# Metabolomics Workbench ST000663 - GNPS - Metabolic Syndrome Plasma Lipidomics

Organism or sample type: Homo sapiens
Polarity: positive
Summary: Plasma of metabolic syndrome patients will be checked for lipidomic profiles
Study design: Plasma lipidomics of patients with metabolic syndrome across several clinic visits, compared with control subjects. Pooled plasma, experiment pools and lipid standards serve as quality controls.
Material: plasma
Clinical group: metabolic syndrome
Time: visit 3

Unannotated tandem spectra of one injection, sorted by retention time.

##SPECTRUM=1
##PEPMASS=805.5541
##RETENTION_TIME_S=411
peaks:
125.0026:8
184.0733:50
185.0754:18
502.3267:8
506.3540:15
524.3649:8
525.3635:5
603.5292:9
786.5927:9
787.6019:100
788.6189:6
$$$$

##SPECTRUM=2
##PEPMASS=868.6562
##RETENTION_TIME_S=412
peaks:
184.0749:18
810.5967:100
868.6484:20
$$$$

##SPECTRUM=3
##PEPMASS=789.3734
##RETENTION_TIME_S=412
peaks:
125.0003:6
184.0732:100
185.0759:29
186.0773:12
774.5952:6
786.6042:7
$$$$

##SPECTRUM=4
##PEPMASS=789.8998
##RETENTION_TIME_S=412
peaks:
184.0734:100
185.0762:46
186.0776:33
187.0803:5
787.0699:6
$$$$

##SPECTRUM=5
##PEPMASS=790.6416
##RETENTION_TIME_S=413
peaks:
184.0727:100
185.0765:49
186.0783:49
187.0796:8
605.5474:9
776.6054:4
788.0599:13
788.6074:4
$$$$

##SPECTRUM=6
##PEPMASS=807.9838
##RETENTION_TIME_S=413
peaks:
184.0737:50
786.5973:100
787.6008:90
$$$$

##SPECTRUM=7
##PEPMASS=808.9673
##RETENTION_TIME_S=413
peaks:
184.0733:88
185.0768:12
186.0786:4
603.5338:5
625.5140:32
749.5042:37
786.5988:42
787.5999:100
788.6033:81
789.6080:29
$$$$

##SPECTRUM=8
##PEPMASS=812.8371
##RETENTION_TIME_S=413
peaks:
124.9995:4
184.0731:100
185.0759:37
186.0774:15
809.9986:10
$$$$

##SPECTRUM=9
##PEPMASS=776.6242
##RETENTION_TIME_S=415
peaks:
184.0732:100
185.0753:22
186.0776:7
361.2712:32
387.2881:74
390.2737:31
416.2888:27
510.2896:6
635.5331:55
$$$$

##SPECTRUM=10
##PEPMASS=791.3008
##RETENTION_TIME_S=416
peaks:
124.9997:4
184.0727:100
185.0752:43
186.0769:34
187.0816:8
188.0810:5
605.5393:7
760.5812:8
774.6005:11
775.6108:8
776.5867:7
777.5932:11
777.6330:12
778.6068:7
778.6373:9
786.5930:31
787.5777:15
787.6060:16
788.6029:31
789.5984:11
$$$$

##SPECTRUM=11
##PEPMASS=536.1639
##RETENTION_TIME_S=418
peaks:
147.0635:7
149.0413:4
221.0851:8
223.0630:7
281.0505:100
299.0613:19
326.9680:16
341.0160:9
359.0393:4
415.0402:23
503.1044:22
519.1458:18
536.1653:93
$$$$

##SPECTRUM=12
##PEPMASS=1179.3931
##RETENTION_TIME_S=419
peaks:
184.0723:7
786.5994:100
787.5968:19
788.6028:9
794.6031:8
818.5892:4
$$$$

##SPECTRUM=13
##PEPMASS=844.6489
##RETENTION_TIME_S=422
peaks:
184.0726:29
786.5944:100
$$$$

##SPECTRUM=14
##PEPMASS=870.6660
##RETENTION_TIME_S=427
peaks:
184.0730:11
812.6104:100
870.6622:19
$$$$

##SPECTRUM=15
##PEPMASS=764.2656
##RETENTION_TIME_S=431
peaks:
125.0009:4
184.0741:100
185.0767:17
$$$$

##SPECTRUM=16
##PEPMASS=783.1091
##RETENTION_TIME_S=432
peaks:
184.0741:100
230.2477:5
231.2560:5
492.3513:5
598.5542:7
599.5562:28
722.5402:9
723.5432:54
759.6238:6
760.6381:12
762.5985:45
763.5902:15
$$$$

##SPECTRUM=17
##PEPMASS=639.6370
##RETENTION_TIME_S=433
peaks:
88.1154:21
279.1228:9
510.1807:17
510.2000:17
534.5194:30
566.2588:20
622.3166:100
639.6453:41
$$$$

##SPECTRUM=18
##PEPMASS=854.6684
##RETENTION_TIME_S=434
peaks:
184.0728:19
796.6209:100
854.6769:13
$$$$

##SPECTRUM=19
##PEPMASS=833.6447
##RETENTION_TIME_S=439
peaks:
184.0772:1
650.5807:14
774.5754:22
833.6446:100
$$$$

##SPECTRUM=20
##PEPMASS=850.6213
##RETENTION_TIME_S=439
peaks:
184.0731:93
185.0762:15
186.0766:5
343.1897:11
355.0688:4
429.0932:4
445.1212:7
747.4578:10
790.5004:100
791.5493:13
792.6456:5
$$$$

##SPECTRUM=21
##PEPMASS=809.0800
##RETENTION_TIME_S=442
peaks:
146.9799:5
184.0740:94
185.0748:7
579.5393:5
580.5366:26
624.5684:5
625.5694:82
639.5753:5
667.5481:6
667.5814:7
748.5533:13
749.5611:100
785.6519:4
788.6106:13
789.6163:5
790.6065:6
805.9783:5
809.0765:12
$$$$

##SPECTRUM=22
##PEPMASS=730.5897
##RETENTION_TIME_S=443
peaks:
337.2736:15
338.2751:23
339.2784:16
392.2926:7
393.2946:10
394.2956:8
589.5522:100
$$$$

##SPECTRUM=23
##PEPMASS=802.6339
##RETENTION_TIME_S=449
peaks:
184.0744:19
185.0758:4
186.0785:2
802.6257:100
$$$$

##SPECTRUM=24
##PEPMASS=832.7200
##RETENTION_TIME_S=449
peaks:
184.0729:100
185.0773:8
649.5242:8
773.5192:8
773.6511:7
774.6579:63
$$$$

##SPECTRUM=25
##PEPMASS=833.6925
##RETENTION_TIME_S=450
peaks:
184.0739:100
185.0755:22
186.0790:6
467.3524:10
610.5934:12
650.5127:18
650.5795:100
650.6130:6
774.5490:33
774.5740:96
774.6086:7
774.6453:43
774.6715:7
775.6517:39
803.6257:7
815.6671:10
$$$$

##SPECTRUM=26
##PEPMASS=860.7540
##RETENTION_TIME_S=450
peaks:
184.0737:47
677.5051:5
677.5264:4
677.5520:18
759.5828:9
773.6474:100
801.5344:54
802.6089:6
802.6339:49
802.6594:21
802.6915:15
830.6550:6
$$$$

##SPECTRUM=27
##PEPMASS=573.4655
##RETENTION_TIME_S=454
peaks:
59.0609:42
205.0856:13
538.4807:16
573.4659:100
$$$$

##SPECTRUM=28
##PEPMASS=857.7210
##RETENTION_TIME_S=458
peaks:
184.0733:20
799.6628:100
857.7086:23
$$$$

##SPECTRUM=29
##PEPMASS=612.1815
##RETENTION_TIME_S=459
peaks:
221.0915:7
267.0085:5
281.0516:10
312.2783:8
313.2709:31
314.2689:15
337.2733:39
338.2763:22
338.3026:4
339.2882:9
355.0709:16
356.0685:14
356.0861:4
357.0638:25
357.0809:10
402.9866:4
576.5115:100
577.5073:28
612.1813:99
$$$$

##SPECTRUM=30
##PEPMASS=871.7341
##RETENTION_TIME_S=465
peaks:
184.0731:21
813.6795:100
871.7336:13
$$$$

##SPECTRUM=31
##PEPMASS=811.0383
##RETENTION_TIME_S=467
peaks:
184.0731:16
626.5764:9
627.5833:59
750.5726:7
751.5743:100
$$$$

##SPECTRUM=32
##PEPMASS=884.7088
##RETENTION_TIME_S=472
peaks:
184.0724:13
765.6000:6
824.6659:10
824.7026:4
826.6648:100
$$$$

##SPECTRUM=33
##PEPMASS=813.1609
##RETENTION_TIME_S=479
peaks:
184.0726:100
264.2685:6
266.2785:5
631.6257:7
632.6213:16
640.6086:4
641.6052:5
753.6108:9
764.5829:21
765.5793:11
783.6226:9
794.6769:38
801.6549:6
801.6805:39
802.6924:27
813.1660:66
$$$$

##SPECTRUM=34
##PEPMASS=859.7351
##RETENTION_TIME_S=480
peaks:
184.0740:23
640.6021:4
801.6818:100
$$$$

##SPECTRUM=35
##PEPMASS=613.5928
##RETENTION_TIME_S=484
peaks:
313.2730:15
314.2761:14
339.2880:13
340.2917:16
577.5176:6
578.5198:100
596.5259:4
$$$$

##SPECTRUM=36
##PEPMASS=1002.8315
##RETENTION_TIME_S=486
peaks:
149.0233:12
279.1584:6
313.2725:7
339.2896:7
391.2827:100
577.5160:78
612.5530:30
1002.8204:16
$$$$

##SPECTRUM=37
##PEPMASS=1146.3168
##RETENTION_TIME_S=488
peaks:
267.0005:1
281.0507:4
299.0578:1
341.0212:4
355.0689:11
371.1039:13
415.0410:2
429.0860:11
445.1209:10
500.4472:2
503.0995:2
519.1451:3
577.1239:2
651.1456:1
834.6524:1
835.1750:6
835.6424:1
835.6774:4
835.7060:1
836.1295:1
836.1759:3
837.6485:1
837.6771:1
978.6270:1
1111.2531:2
1111.2874:9
1111.3336:2
1146.3217:100
$$$$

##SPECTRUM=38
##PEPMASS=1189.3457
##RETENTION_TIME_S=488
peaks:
59.0630:31
339.2835:24
339.2913:10
391.2820:58
408.3137:5
477.5094:23
551.5731:12
567.5726:31
576.5720:100
578.5934:6
594.5828:94
602.5935:73
620.5999:19
638.5729:90
668.5902:47
674.5811:27
780.6786:29
798.5735:15
798.6133:29
798.6627:35
878.6480:39
878.6826:77
879.1522:23
879.1699:8
1158.3036:27
1172.0986:18
$$$$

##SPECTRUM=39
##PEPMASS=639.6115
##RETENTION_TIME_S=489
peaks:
339.2885:20
340.2928:21
603.5311:5
604.5366:100
$$$$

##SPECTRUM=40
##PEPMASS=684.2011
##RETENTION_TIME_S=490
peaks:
73.0490:2
207.0313:3
221.0836:7
267.0014:3
281.0513:3
295.0982:2
341.0182:21
355.0694:18
359.0273:4
400.9822:4
429.0872:30
475.0079:1
651.1523:1
684.1995:100
$$$$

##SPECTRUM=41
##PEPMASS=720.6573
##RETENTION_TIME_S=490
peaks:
100.1125:4
149.0273:11
177.1060:4
184.0724:17
184.0856:4
313.1426:35
322.1984:6
339.2183:13
369.3489:14
579.5314:100
605.5541:10
685.5629:9
702.5787:7
$$$$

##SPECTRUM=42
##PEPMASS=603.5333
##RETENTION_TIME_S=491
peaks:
135.1183:2
265.2466:14
603.5368:100
$$$$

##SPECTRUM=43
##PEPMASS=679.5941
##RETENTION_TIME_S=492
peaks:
59.0635:14
131.0736:6
679.5939:100
$$$$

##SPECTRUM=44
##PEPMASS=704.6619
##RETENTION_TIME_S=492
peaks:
59.0647:30
184.0748:100
185.0774:51
265.2481:12
355.0699:20
431.1058:15
$$$$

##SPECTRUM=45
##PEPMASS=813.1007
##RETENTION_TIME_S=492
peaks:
184.0742:100
185.0790:8
628.5593:31
$$$$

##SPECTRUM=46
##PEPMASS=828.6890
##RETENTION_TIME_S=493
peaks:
184.0731:21
185.0765:1
252.2716:1
264.2685:4
618.6105:1
630.6150:7
632.6303:2
648.6280:11
780.6193:1
810.6287:1
810.6759:21
815.6868:2
817.7308:1
828.6843:100
$$$$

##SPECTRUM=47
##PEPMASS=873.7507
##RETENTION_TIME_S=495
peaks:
184.0730:19
815.6959:100
873.7485:14
$$$$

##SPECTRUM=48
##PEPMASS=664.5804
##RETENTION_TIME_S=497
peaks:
95.0843:5
264.2697:25
337.2708:19
339.2898:20
341.3067:7
363.2929:5
365.3117:8
367.3202:37
552.3282:5
628.5927:19
628.6132:7
629.5494:100
646.6073:73
647.5530:28
664.5790:67
$$$$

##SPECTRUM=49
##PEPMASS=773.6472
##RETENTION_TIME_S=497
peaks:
184.0740:6
264.2670:7
392.3892:5
614.6201:31
632.6317:93
712.5925:7
755.6309:16
773.6472:100
$$$$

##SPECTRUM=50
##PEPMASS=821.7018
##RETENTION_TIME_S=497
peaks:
184.0733:2
522.3562:1
524.4485:1
632.6216:2
638.5796:1
638.6458:8
762.6243:17
762.6570:5
763.5982:4
819.0707:1
821.7023:100
$$$$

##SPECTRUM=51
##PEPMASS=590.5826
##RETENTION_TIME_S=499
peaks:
59.0621:13
89.0623:3
200.2355:33
236.2352:58
250.2531:30
254.2492:10
264.2671:7
268.2545:4
371.3525:14
573.3949:22
573.4235:7
590.5759:100
$$$$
